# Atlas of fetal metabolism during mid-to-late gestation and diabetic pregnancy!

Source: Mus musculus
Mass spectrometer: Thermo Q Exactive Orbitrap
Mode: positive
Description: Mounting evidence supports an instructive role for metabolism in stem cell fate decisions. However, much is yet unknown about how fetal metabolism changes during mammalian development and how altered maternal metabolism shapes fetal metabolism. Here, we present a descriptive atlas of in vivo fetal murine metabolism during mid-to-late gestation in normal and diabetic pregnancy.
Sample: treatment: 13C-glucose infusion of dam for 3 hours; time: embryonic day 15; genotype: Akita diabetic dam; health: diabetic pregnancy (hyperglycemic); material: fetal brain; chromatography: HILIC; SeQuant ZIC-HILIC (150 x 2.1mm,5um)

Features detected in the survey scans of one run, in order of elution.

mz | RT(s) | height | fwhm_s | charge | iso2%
212.0614 | 891 | 5.8e4 | 39 | 1 | -
178.9023 | 895 | 4.7e3 | 74 | - | -
279.0920 | 895 | 4.5e3 | 25 | - | -
462.1440 | 895 | 4.4e3 | 71 | - | -
421.3199 | 895 | 4.4e3 | 21 | - | -
274.2726 | 895 | 4.3e3 | 21 | - | -
454.8672 | 898 | 5.7e3 | 172 | - | -
399.1425 | 898 | 4.9e3 | 35 | - | -
335.1560 | 898 | 4.8e3 | 99 | - | -
340.0397 | 898 | 4.3e3 | 46 | - | -
384.9037 | 898 | 3.9e3 | 25 | - | -
280.2620 | 902 | 6.0e3 | 46 | - | -
394.1873 | 902 | 4.5e3 | 39 | - | -
115.0946 | 902 | 4.4e3 | 18 | - | -
180.9033 | 902 | 4.1e3 | 35 | - | -
128.0815 | 902 | 4.0e3 | 25 | - | -
212.1743 | 905 | 4.0e4 | 35 | - | -
432.8850 | 905 | 7.8e3 | 257 | - | -
288.2518 | 905 | 5.0e3 | 112 | - | -
118.0904 | 905 | 4.7e3 | 102 | - | -
155.0696 | 905 | 4.2e3 | 46 | - | -
246.2419 | 905 | 3.8e3 | 32 | - | -
212.0106 | 909 | 3.7e4 | 28 | - | -
212.1193 | 909 | 1.0e4 | 64 | - | -
174.1483 | 909 | 5.4e3 | 31 | - | -
146.1170 | 909 | 5.2e3 | 237 | - | -
118.0817 | 909 | 4.8e3 | 78 | - | -
206.1383 | 909 | 4.5e3 | 157 | - | -
150.0261 | 909 | 4.0e3 | 18 | - | -
135.0800 | 909 | 3.8e3 | 28 | - | -
342.1682 | 913 | 4.6e3 | 67 | - | -
117.1385 | 913 | 4.0e3 | 32 | - | -
212.0523 | 916 | 1.5e4 | 139 | - | -
251.0533 | 916 | 4.2e3 | 32 | - | -
89.0983 | 916 | 3.9e3 | 25 | - | -
280.9825 | 927 | 9.5e3 | 267 | - | -
332.0521 | 927 | 4.6e3 | 119 | - | -
138.0657 | 927 | 4.5e3 | 113 | - | -
255.2308 | 927 | 4.4e3 | 39 | - | -
124.0434 | 927 | 4.1e3 | 161 | - | -
331.0004 | 927 | 3.9e3 | 45 | - | -
212.0737 | 930 | 1.8e4 | 41 | - | -
239.9630 | 930 | 8.6e3 | 278 | - | -
450.0082 | 930 | 5.3e3 | 91 | - | -
166.0493 | 930 | 5.0e3 | 24 | - | -
355.9435 | 930 | 4.4e3 | 49 | - | -
375.9236 | 930 | 3.6e3 | 24 | - | -
252.0476 | 934 | 4.5e3 | 28 | - | -
259.9617 | 937 | 4.1e3 | 45 | - | -
342.2006 | 937 | 3.9e3 | 24 | - | -
89.1167 | 937 | 3.9e3 | 69 | - | -
213.1313 | 940 | 4.5e3 | 94 | - | -
462.1441 | 940 | 4.3e3 | 59 | - | -
161.0495 | 940 | 3.6e3 | 35 | - | -
212.1765 | 944 | 7.0e4 | 20 | - | -
212.0619 | 944 | 6.0e4 | 24 | - | -
373.9433 | 944 | 1.5e4 | 188 | - | -
212.0708 | 944 | 1.2e4 | 24 | - | -
118.1203 | 944 | 8.0e3 | 123 | - | -
171.1718 | 944 | 6.0e3 | 31 | - | -
213.1225 | 944 | 5.1e3 | 134 | - | -
536.8606 | 944 | 4.5e3 | 31 | - | -
284.2935 | 944 | 4.4e3 | 91 | - | -
394.1873 | 944 | 4.3e3 | 24 | - | -
709.9319 | 947 | 5.3e3 | 24 | - | -
116.0017 | 947 | 5.0e3 | 35 | - | -
212.1147 | 951 | 1.9e4 | 60 | - | -
452.8788 | 951 | 1.2e4 | 216 | - | -
100.0244 | 951 | 4.9e3 | 70 | - | -
226.1790 | 951 | 4.6e3 | 31 | - | -
340.0395 | 951 | 4.1e3 | 18 | - | -
710.0750 | 954 | 4.9e3 | 28 | - | -
223.9791 | 958 | 5.6e3 | 170 | - | -
103.0867 | 958 | 4.6e3 | 21 | - | -
390.8751 | 958 | 3.9e3 | 100 | - | -
157.0279 | 961 | 1.2e4 | 460 | - | -
83.0607 | 961 | 4.5e3 | 45 | - | -
90.1109 | 965 | 1.7e4 | 319 | - | -
275.9768 | 965 | 7.1e3 | 237 | - | -
331.9427 | 965 | 5.4e3 | 167 | - | -
240.9970 | 965 | 5.1e3 | 151 | - | -
312.9987 | 965 | 4.7e3 | 90 | - | -
268.1027 | 965 | 4.2e3 | 42 | - | -
212.1259 | 968 | 5.2e4 | 31 | - | -
141.0503 | 968 | 4.3e4 | 352 | 1 | -
370.9802 | 968 | 1.5e4 | 206 | - | -
261.9447 | 968 | 6.7e3 | 234 | - | -
223.9852 | 968 | 5.9e3 | 240 | - | -
347.9798 | 968 | 5.3e3 | 132 | - | -
156.1377 | 968 | 3.9e3 | 41 | - | -
212.1732 | 972 | 2.8e4 | 28 | - | -
311.9433 | 972 | 8.7e3 | 247 | - | -
419.9131 | 972 | 6.0e3 | 153 | - | -
134.0443 | 972 | 4.6e3 | 73 | - | -
118.0817 | 972 | 4.6e3 | 148 | - | -
256.9822 | 975 | 9.8e3 | 198 | - | -
375.9235 | 975 | 5.0e3 | 42 | - | -
187.9443 | 975 | 4.9e3 | 70 | - | -
198.0962 | 975 | 4.6e3 | 100 | - | -
212.1302 | 979 | 3.9e4 | 17 | - | -
346.9802 | 979 | 3.0e4 | 212 | - | -
73.0845 | 979 | 4.2e3 | 131 | - | -
325.9591 | 982 | 7.1e3 | 160 | - | -
245.0188 | 982 | 6.2e3 | 118 | - | -
128.0815 | 982 | 4.3e3 | 35 | - | -
117.0909 | 982 | 4.1e3 | 27 | - | -
403.9358 | 986 | 8.6e3 | 213 | - | -
545.9965 | 986 | 8.0e3 | 198 | - | -
141.1017 | 986 | 4.2e3 | 96 | - | -
103.0866 | 986 | 4.2e3 | 41 | - | -
197.0161 | 989 | 7.4e4 | 233 | - | -
351.9356 | 989 | 3.6e4 | 212 | 1 | -
274.9926 | 989 | 2.9e4 | 223 | - | -
212.0091 | 989 | 2.1e4 | 13 | - | -
269.0032 | 989 | 1.2e4 | 180 | - | -
257.1514 | 989 | 1.2e4 | 55 | - | -
453.9005 | 989 | 7.8e3 | 226 | - | -
257.9663 | 989 | 7.8e3 | 226 | - | -
304.9353 | 989 | 6.1e3 | 233 | - | -
541.0403 | 989 | 5.5e3 | 55 | - | -
253.1462 | 989 | 5.4e3 | 240 | - | -
161.0495 | 989 | 4.8e3 | 86 | - | -
236.1117 | 989 | 4.5e3 | 56 | - | -
188.9570 | 989 | 4.4e3 | 83 | - | -
394.1873 | 989 | 4.3e3 | 24 | - | -
375.9354 | 993 | 2.1e4 | 268 | - | -
221.0160 | 993 | 1.3e4 | 291 | - | -
437.9228 | 993 | 8.7e3 | 237 | - | -
156.0021 | 993 | 7.2e3 | 155 | - | -
118.0905 | 993 | 4.6e3 | 48 | - | -
175.1071 | 993 | 4.3e3 | 38 | - | -
116.0017 | 993 | 4.1e3 | 27 | - | -
143.0391 | 996 | 1.5e5 | 271 | 1 | -
212.0590 | 996 | 5.5e4 | 80 | 1 | -
140.0207 | 996 | 6.0e3 | 285 | - | -
155.9895 | 996 | 5.3e3 | 149 | - | -
135.0800 | 996 | 5.1e3 | 131 | - | -
199.0137 | 996 | 4.6e3 | 111 | - | -
137.9798 | 996 | 4.5e3 | 93 | - | -
185.1530 | 996 | 4.3e3 | 129 | - | -
112.0756 | 996 | 4.3e3 | 96 | - | -
459.9051 | 996 | 3.9e3 | 24 | - | -
277.9561 | 999 | 1.1e4 | 213 | - | -
180.0021 | 999 | 6.4e3 | 170 | - | -
300.2008 | 999 | 4.5e3 | 27 | - | -
88.0580 | 999 | 4.4e3 | 20 | - | -
215.0153 | 999 | 4.4e3 | 21 | - | -
288.2519 | 999 | 4.4e3 | 45 | - | -
212.0124 | 1003 | 4.2e4 | 82 | - | -
233.9667 | 1003 | 1.6e4 | 195 | - | -
419.8904 | 1003 | 5.3e3 | 124 | - | -
174.0003 | 1006 | 1.7e4 | 226 | - | -
280.2621 | 1006 | 1.3e4 | 24 | - | -
352.9697 | 1006 | 7.5e3 | 199 | - | -
299.3041 | 1006 | 7.0e3 | 166 | - | -
260.9964 | 1006 | 6.2e3 | 149 | - | -
286.1998 | 1006 | 4.6e3 | 100 | - | -
219.9701 | 1006 | 4.4e3 | 34 | - | -
198.0002 | 1010 | 3.4e4 | 254 | - | -
378.8987 | 1010 | 1.8e4 | 219 | - | -
274.9427 | 1010 | 1.7e4 | 223 | - | -
247.9817 | 1010 | 9.6e3 | 198 | - | -
143.0697 | 1010 | 4.8e3 | 132 | - | -
331.0004 | 1010 | 4.5e3 | 41 | - | -
213.1227 | 1010 | 4.3e3 | 20 | - | -
214.1792 | 1010 | 3.9e3 | 48 | - | -
251.9770 | 1013 | 2.3e4 | 202 | - | -
335.9055 | 1013 | 4.9e3 | 24 | - | -
84.0447 | 1013 | 4.4e3 | 44 | - | -
161.0914 | 1013 | 4.2e3 | 21 | - | -
462.1439 | 1013 | 4.1e3 | 28 | - | -
273.9587 | 1017 | 5.3e4 | 219 | - | -
250.9930 | 1017 | 3.3e4 | 202 | - | -
162.0699 | 1017 | 1.4e4 | 250 | - | -
240.0470 | 1017 | 9.3e3 | 234 | - | -
337.9391 | 1017 | 6.2e3 | 212 | - | -
203.9927 | 1017 | 5.6e3 | 149 | - | -
447.3445 | 1017 | 5.0e3 | 178 | - | -
240.9970 | 1017 | 4.3e3 | 21 | - | -
198.0159 | 1017 | 4.2e3 | 34 | - | -
212.1778 | 1020 | 4.3e4 | 17 | - | -
123.0068 | 1020 | 6.3e3 | 243 | - | -
450.0083 | 1020 | 6.3e3 | 79 | - | -
100.0243 | 1020 | 4.5e3 | 38 | - | -
91.0540 | 1020 | 4.2e3 | 34 | - | -
89.1166 | 1020 | 4.1e3 | 31 | - | -
289.9326 | 1020 | 4.0e3 | 48 | - | -
212.0631 | 1024 | 4.9e4 | 28 | - | -
212.1216 | 1024 | 1.1e4 | 31 | - | -
284.1954 | 1024 | 8.8e3 | 243 | - | -
294.0238 | 1024 | 8.0e3 | 202 | - | -
199.9791 | 1024 | 6.9e3 | 205 | - | -
222.9645 | 1024 | 4.8e3 | 27 | - | -
282.9715 | 1024 | 4.6e3 | 131 | - | -
100.0394 | 1024 | 4.6e3 | 190 | - | -
421.3198 | 1024 | 4.3e3 | 52 | - | -
174.0127 | 1024 | 4.0e3 | 58 | - | -
226.1790 | 1024 | 3.9e3 | 45 | - | -
212.1141 | 1027 | 1.7e4 | 45 | - | -
212.1353 | 1027 | 1.6e4 | 69 | - | -
212.0710 | 1027 | 1.5e4 | 24 | - | -
212.0529 | 1027 | 1.3e4 | 62 | - | -
96.9574 | 1027 | 1.2e4 | 305 | - | -
212.1107 | 1027 | 1.1e4 | 103 | - | -
216.0472 | 1027 | 1.0e4 | 212 | - | -
178.9680 | 1027 | 9.1e3 | 124 | - | -
212.0495 | 1027 | 9.1e3 | 41 | - | -
102.0130 | 1027 | 7.0e3 | 218 | - | -
538.8367 | 1027 | 6.5e3 | 138 | - | -
216.1587 | 1027 | 4.9e3 | 233 | - | -
212.1271 | 1030 | 6.2e4 | 69 | - | -
297.9587 | 1030 | 3.4e4 | 230 | - | -
212.0741 | 1030 | 1.8e4 | 41 | - | -
173.0163 | 1030 | 1.6e4 | 194 | - | -
244.9322 | 1030 | 5.2e3 | 65 | - | -
454.8676 | 1030 | 4.7e3 | 34 | - | -
245.1486 | 1030 | 4.0e3 | 24 | - | -
300.9216 | 1034 | 1.2e4 | 194 | - | -
215.9726 | 1034 | 9.7e3 | 141 | - | -
438.8382 | 1034 | 7.1e3 | 198 | - | -
437.8969 | 1034 | 6.6e3 | 180 | - | -
189.1223 | 1034 | 4.6e3 | 58 | - | -
138.0701 | 1034 | 4.3e3 | 45 | - | -
299.2566 | 1034 | 4.3e3 | 51 | - | -
354.0340 | 1034 | 4.1e3 | 51 | - | -
212.1169 | 1037 | 1.7e4 | 38 | - | -
199.9952 | 1037 | 1.3e4 | 212 | - | -
222.9454 | 1037 | 6.7e3 | 197 | - | -
212.0685 | 1037 | 6.1e3 | 27 | - | -
536.8606 | 1037 | 5.5e3 | 58 | - | -
153.0501 | 1037 | 4.9e3 | 128 | - | -
183.0972 | 1037 | 4.4e3 | 27 | - | -
374.9015 | 1040 | 2.7e4 | 219 | - | -
166.0969 | 1040 | 5.0e3 | 68 | - | -
321.9113 | 1044 | 6.5e3 | 127 | - | -
400.8825 | 1044 | 5.5e3 | 205 | - | -
172.1689 | 1044 | 4.9e3 | 69 | - | -
299.9550 | 1044 | 4.9e3 | 128 | - | -
418.8911 | 1047 | 2.3e4 | 208 | - | -
136.9493 | 1051 | 1.8e4 | 187 | - | -
422.8627 | 1051 | 1.4e4 | 82 | - | -
316.9896 | 1051 | 4.3e3 | 107 | - | -
219.9820 | 1054 | 3.6e4 | 204 | - | -
384.9034 | 1054 | 9.8e3 | 58 | - | -
298.9205 | 1054 | 7.5e3 | 72 | - | -
103.0866 | 1054 | 4.9e3 | 24 | - | -
171.1199 | 1054 | 4.0e3 | 35 | - | -
256.0577 | 1058 | 3.8e4 | 336 | - | -
195.9820 | 1058 | 2.8e4 | 187 | - | -
359.9203 | 1058 | 1.0e4 | 155 | - | -
118.0520 | 1058 | 5.9e3 | 204 | - | -
447.3447 | 1058 | 4.4e3 | 41 | - | -
174.1482 | 1058 | 4.2e3 | 38 | - | -
161.0914 | 1058 | 3.9e3 | 41 | - | -
212.1749 | 1061 | 4.9e4 | 27 | - | -
203.9550 | 1061 | 3.4e4 | 298 | - | -
340.9140 | 1061 | 2.3e4 | 110 | - | -
126.0522 | 1061 | 1.2e4 | 79 | - | -
218.8945 | 1061 | 1.0e4 | 169 | - | -
196.9661 | 1061 | 9.8e3 | 187 | - | -
306.9270 | 1061 | 9.2e3 | 51 | - | -
260.9107 | 1061 | 8.0e3 | 55 | - | -
356.0041 | 1061 | 6.7e3 | 281 | - | -
95.0397 | 1061 | 5.6e3 | 158 | - | -
284.8659 | 1061 | 5.0e3 | 31 | - | -
140.9585 | 1061 | 4.5e3 | 176 | - | -
242.9089 | 1061 | 4.3e3 | 24 | - | -
204.1588 | 1061 | 4.2e3 | 38 | - | -
296.9246 | 1064 | 3.0e4 | 131 | - | -
406.8855 | 1064 | 1.8e4 | 45 | - | -
378.8725 | 1064 | 9.4e3 | 65 | - | -
462.8558 | 1064 | 7.1e3 | 55 | - | -
458.8835 | 1064 | 6.6e3 | 45 | - | -
244.9012 | 1064 | 4.8e3 | 27 | - | -
214.9382 | 1064 | 4.5e3 | 24 | - | -
120.9720 | 1068 | 4.9e4 | 298 | 1 | 13
212.0145 | 1068 | 3.3e4 | 17 | - | -
166.9743 | 1068 | 1.2e4 | 79 | - | -
167.0462 | 1068 | 6.3e3 | 144 | - | -
278.9266 | 1068 | 5.8e3 | 41 | - | -
186.9433 | 1072 | 9.7e4 | 51 | 1 | 14
162.9284 | 1072 | 4.1e4 | 229 | - | -
164.9294 | 1072 | 3.6e4 | 58 | - | -
218.9477 | 1072 | 3.3e4 | 58 | - | -
362.8958 | 1072 | 2.1e4 | 41 | - | -
296.0500 | 1072 | 1.7e4 | 48 | - | -
212.0325 | 1072 | 1.5e4 | 342 | - | -
340.0396 | 1072 | 1.3e4 | 48 | - | -
262.9369 | 1072 | 1.1e4 | 58 | - | -
524.8548 | 1072 | 8.8e3 | 41 | - | -
198.9610 | 1072 | 8.7e3 | 62 | - | -
161.9981 | 1072 | 6.2e3 | 281 | - | -
146.9250 | 1072 | 5.9e3 | 35 | - | -
200.9500 | 1072 | 5.9e3 | 41 | - | -
113.0596 | 1072 | 5.2e3 | 222 | - | -
188.0264 | 1072 | 5.2e3 | 35 | - | -
169.0852 | 1072 | 4.8e3 | 31 | - | -
266.9134 | 1072 | 4.8e3 | 27 | - | -
200.2003 | 1072 | 4.6e3 | 82 | - | -
143.0697 | 1072 | 4.5e3 | 38 | - | -
255.0679 | 1072 | 4.2e3 | 21 | - | -
202.9208 | 1075 | 8.3e4 | 51 | - | -
226.9354 | 1075 | 7.3e4 | 37 | 1 | 13
268.8920 | 1075 | 5.0e4 | 37 | - | -
186.9111 | 1075 | 1.6e4 | 41 | - | -
120.0234 | 1075 | 1.3e4 | 232 | - | -
284.9189 | 1075 | 1.1e4 | 41 | - | -
264.9324 | 1075 | 9.7e3 | 38 | - | -
280.9101 | 1075 | 8.4e3 | 38 | - | -
528.8270 | 1075 | 7.7e3 | 38 | - | -
384.8777 | 1075 | 7.7e3 | 45 | - | -
450.8487 | 1075 | 7.3e3 | 13 | - | -
204.9218 | 1075 | 7.1e3 | 41 | - | -
490.8676 | 1075 | 6.5e3 | 24 | - | -
157.0853 | 1075 | 5.5e3 | 295 | - | -
508.0013 | 1075 | 4.5e3 | 20 | - | -
134.0443 | 1075 | 4.2e3 | 45 | - | -
292.9067 | 1078 | 5.5e4 | 27 | - | -
206.9425 | 1078 | 4.1e4 | 48 | - | -
308.8843 | 1078 | 2.9e4 | 27 | - | -
226.9032 | 1078 | 1.6e4 | 27 | - | -
362.0213 | 1078 | 1.3e4 | 45 | - | -
328.9085 | 1078 | 1.1e4 | 34 | - | -
402.0137 | 1078 | 1.1e4 | 31 | - | -
266.8956 | 1078 | 8.9e3 | 20 | - | -
424.0214 | 1078 | 7.7e3 | 34 | - | -
306.9007 | 1078 | 7.6e3 | 27 | - | -
512.8498 | 1078 | 6.0e3 | 17 | - | -
484.8929 | 1082 | 4.4e4 | 34 | - | -
358.8781 | 1082 | 3.4e4 | 27 | - | -
180.9632 | 1082 | 2.7e4 | 55 | - | -
464.8421 | 1082 | 2.7e4 | 27 | - | -
398.8706 | 1082 | 2.5e4 | 27 | - | -
250.9318 | 1082 | 2.4e4 | 51 | - | -
374.8552 | 1082 | 1.9e4 | 27 | - | -
530.8114 | 1082 | 1.5e4 | 20 | 1 | -
414.8478 | 1082 | 1.4e4 | 24 | - | -
546.7909 | 1082 | 9.0e3 | 31 | - | -
294.9041 | 1082 | 7.1e3 | 24 | - | -
168.0431 | 1082 | 6.7e3 | 235 | - | -
480.8180 | 1082 | 6.3e3 | 27 | - | -
158.1645 | 1085 | 2.3e5 | 69 | 1 | -
312.9056 | 1085 | 2.5e4 | 34 | - | -
378.8774 | 1085 | 1.9e4 | 27 | - | -
356.8955 | 1085 | 1.8e4 | 24 | - | -
286.9269 | 1085 | 1.2e4 | 31 | - | -
570.8067 | 1085 | 9.5e3 | 31 | - | -
506.8485 | 1085 | 8.9e3 | 41 | - | -
440.8745 | 1085 | 8.8e3 | 62 | - | -
198.0962 | 1085 | 4.5e3 | 17 | - | -
156.1378 | 1085 | 4.0e3 | 34 | - | -
444.8486 | 1088 | 1.3e4 | 34 | - | -
484.8419 | 1088 | 6.6e3 | 17 | - | -
486.8363 | 1092 | 2.3e4 | 27 | - | -
128.9364 | 1092 | 1.8e4 | 27 | - | -
678.7850 | 1092 | 7.0e3 | 24 | - | -
658.7708 | 1092 | 5.7e3 | 17 | - | -
146.1170 | 1092 | 5.6e3 | 17 | - | -
340.8801 | 1095 | 1.4e5 | 34 | 1 | -
526.8806 | 1095 | 1.4e5 | 34 | 1 | -
716.8260 | 1095 | 1.2e5 | 27 | 1 | -
402.8804 | 1095 | 1.1e5 | 34 | - | -
800.8083 | 1095 | 9.4e4 | 24 | 1 | -
486.8624 | 1095 | 8.7e4 | 31 | - | -
884.7905 | 1095 | 7.4e4 | 24 | 1 | -
570.8442 | 1095 | 7.1e4 | 27 | - | -
446.8440 | 1095 | 6.8e4 | 27 | - | -
424.8623 | 1095 | 6.7e4 | 34 | - | -
654.8261 | 1095 | 6.2e4 | 27 | - | -
610.8624 | 1095 | 5.9e4 | 27 | 1 | -
694.8442 | 1095 | 5.7e4 | 27 | 1 | -
738.8080 | 1095 | 4.3e4 | 24 | - | -
142.0050 | 1095 | 4.3e4 | 65 | - | -
778.8265 | 1095 | 4.0e4 | 27 | - | -
235.0793 | 1095 | 3.6e4 | 481 | - | -
621.8535 | 1095 | 3.6e4 | 20 | - | -
590.8531 | 1095 | 3.5e4 | 24 | - | -
747.8261 | 1095 | 3.3e4 | 20 | - | -
926.7814 | 1095 | 3.3e4 | 20 | - | -
769.8081 | 1095 | 3.3e4 | 20 | - | -
592.8257 | 1095 | 3.3e4 | 27 | - | -
508.8442 | 1095 | 3.1e4 | 27 | - | -
727.8166 | 1095 | 3.1e4 | 20 | - | -
685.8260 | 1095 | 3.0e4 | 20 | - | -
811.7992 | 1095 | 2.9e4 | 20 | - | -
643.8352 | 1095 | 2.6e4 | 24 | - | -
552.8078 | 1095 | 2.4e4 | 27 | - | -
698.7907 | 1095 | 2.4e4 | 31 | - | -
614.8088 | 1095 | 2.3e4 | 27 | - | -
895.7814 | 1095 | 2.3e4 | 20 | - | -
873.7992 | 1095 | 2.1e4 | 17 | - | -
530.8283 | 1095 | 2.0e4 | 24 | - | -
937.7723 | 1095 | 1.9e4 | 20 | - | -
559.8534 | 1095 | 1.9e4 | 20 | - | -
184.9605 | 1095 | 1.8e4 | 65 | - | -
831.8086 | 1095 | 1.7e4 | 20 | - | -
862.8088 | 1095 | 1.7e4 | 24 | - | -
864.7799 | 1095 | 1.7e4 | 17 | - | -
216.0655 | 1095 | 1.7e4 | 72 | - | -
946.7919 | 1095 | 1.6e4 | 24 | - | -
